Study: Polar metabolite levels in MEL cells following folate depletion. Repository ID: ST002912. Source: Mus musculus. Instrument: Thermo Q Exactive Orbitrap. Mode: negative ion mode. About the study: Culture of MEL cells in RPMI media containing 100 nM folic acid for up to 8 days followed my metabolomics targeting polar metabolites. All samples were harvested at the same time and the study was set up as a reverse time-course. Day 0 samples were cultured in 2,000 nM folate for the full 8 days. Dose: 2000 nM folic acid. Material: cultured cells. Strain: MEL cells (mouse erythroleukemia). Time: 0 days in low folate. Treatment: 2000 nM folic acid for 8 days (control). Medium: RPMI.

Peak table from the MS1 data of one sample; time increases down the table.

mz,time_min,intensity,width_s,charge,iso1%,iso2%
362.052,13.08,3.0e5,17,1,12,-
540.958,13.08,8.1e4,13,2,33,-
170.998,13.08,5.0e4,192,-,-,-
174.948,13.08,4.3e4,38,-,-,-
118.999,13.08,3.9e4,31,-,-,-
625.962,13.08,2.6e4,11,-,-,-
213.150,13.08,2.5e4,67,-,-,-
94.965,13.08,2.5e4,61,-,-,-
127.015,13.08,2.4e4,27,-,-,-
220.505,13.10,1.8e5,15,-,-,-
543.969,13.10,1.4e5,18,-,-,-
272.472,13.10,9.2e4,15,-,-,-
532.970,13.10,8.2e4,11,2,50,-
565.951,13.10,6.9e4,20,-,-,-
260.489,13.10,6.7e4,11,-,-,-
574.909,13.10,6.7e4,15,-,-,-
370.022,13.10,6.2e4,17,-,-,-
286.950,13.10,3.3e4,17,-,-,-
570.924,13.10,2.9e4,12,-,-,-
152.535,13.10,2.6e4,21,-,-,-
323.030,13.10,2.5e4,14,-,-,-
135.030,13.12,2.5e5,104,-,-,-
94.993,13.12,2.1e5,38,-,-,-
96.978,13.12,1.8e5,13,-,-,-
581.915,13.12,1.6e5,18,-,-,-
279.462,13.12,6.3e4,20,-,-,-
601.012,13.12,4.3e4,16,-,-,-
440.073,13.12,4.2e4,10,-,-,-
501.218,13.12,2.7e4,24,-,-,-
248.024,13.12,2.7e4,7,-,-,-
487.203,13.12,2.7e4,9,-,-,-
202.944,13.12,2.5e4,21,-,-,-
386.931,13.15,7.2e4,16,-,-,-
244.047,13.15,4.3e4,12,-,-,-
376.101,13.15,2.8e4,12,-,-,-
231.015,13.15,2.8e4,28,-,-,-
116.983,13.17,5.2e5,22,-,-,-
289.011,13.17,5.9e4,14,-,-,-
158.994,13.17,4.0e4,30,-,-,-
136.965,13.20,2.5e5,6,-,-,-
147.067,13.20,3.1e4,115,-,-,-
323.063,13.20,2.4e4,13,-,-,-
475.050,13.25,9.7e4,13,-,-,-
154.976,13.25,4.8e4,24,-,-,-
496.990,13.25,3.7e4,22,-,-,-
497.032,13.25,3.1e4,12,-,-,-
226.532,13.27,9.3e4,13,2,25,-
361.043,13.27,6.4e4,13,-,-,-
125.036,13.27,5.0e4,448,-,-,-
138.988,13.27,3.9e4,239,-,-,-
94.978,13.27,3.7e4,35,-,-,-
166.015,13.27,3.1e4,238,-,-,-
240.055,13.27,3.0e4,10,-,-,-
174.018,13.30,3.3e5,110,-,-,-
240.872,13.30,6.6e4,15,-,-,-
314.909,13.30,5.7e4,15,-,-,-
176.936,13.30,4.6e4,31,-,-,-
497.974,13.30,4.1e4,24,-,-,-
234.873,13.30,2.8e4,21,-,-,-
136.965,13.32,5.0e5,12,-,-,-
94.993,13.32,2.4e5,9,-,-,-
312.998,13.32,8.7e4,12,-,-,-
238.871,13.32,3.7e4,13,-,-,-
194.941,13.32,3.5e4,61,-,-,-
336.879,13.32,3.2e4,7,-,-,-
175.017,13.32,3.2e4,18,-,-,-
237.872,13.32,2.6e4,34,-,-,-
175.033,13.37,3.1e4,18,-,-,-
298.915,13.40,6.3e4,61,1,24,-
365.038,13.40,5.8e4,22,-,-,-
288.951,13.42,4.4e4,101,-,-,-
126.020,13.42,3.0e4,78,-,-,-
142.999,13.45,9.2e4,36,-,-,-
185.083,13.45,3.7e4,211,-,-,-
210.973,13.47,5.7e4,105,-,-,-
276.933,13.47,5.0e4,214,-,-,-
366.516,13.47,4.5e4,28,-,-,-
205.000,13.47,3.0e4,38,-,-,-
294.905,13.52,3.2e4,55,-,-,-
94.993,13.57,2.4e5,15,-,-,-
94.978,13.57,3.4e4,45,-,-,-
175.017,13.57,3.2e4,28,-,-,-
175.019,13.57,2.5e4,12,-,-,-
347.027,13.60,1.2e5,24,1,14,-
279.471,13.60,3.3e4,19,-,-,-
125.901,13.62,1.3e5,28,-,-,-
226.997,13.62,1.2e5,82,1,9,36
175.033,13.62,3.6e4,40,-,-,-
173.083,13.62,3.3e4,109,-,-,-
203.835,13.62,2.9e4,24,-,-,-
132.868,13.65,1.5e5,39,-,-,-
134.866,13.65,8.7e4,33,-,-,-
136.864,13.65,4.8e4,30,-,-,-
96.978,13.67,1.5e5,15,-,-,-
537.980,13.67,7.2e4,18,-,-,-
204.914,13.67,5.8e4,60,-,-,-
188.940,13.70,1.3e5,58,-,-,-
258.922,13.70,9.8e4,319,-,-,-
105.020,13.72,2.1e5,154,-,-,-
238.890,13.72,3.2e4,63,-,-,-
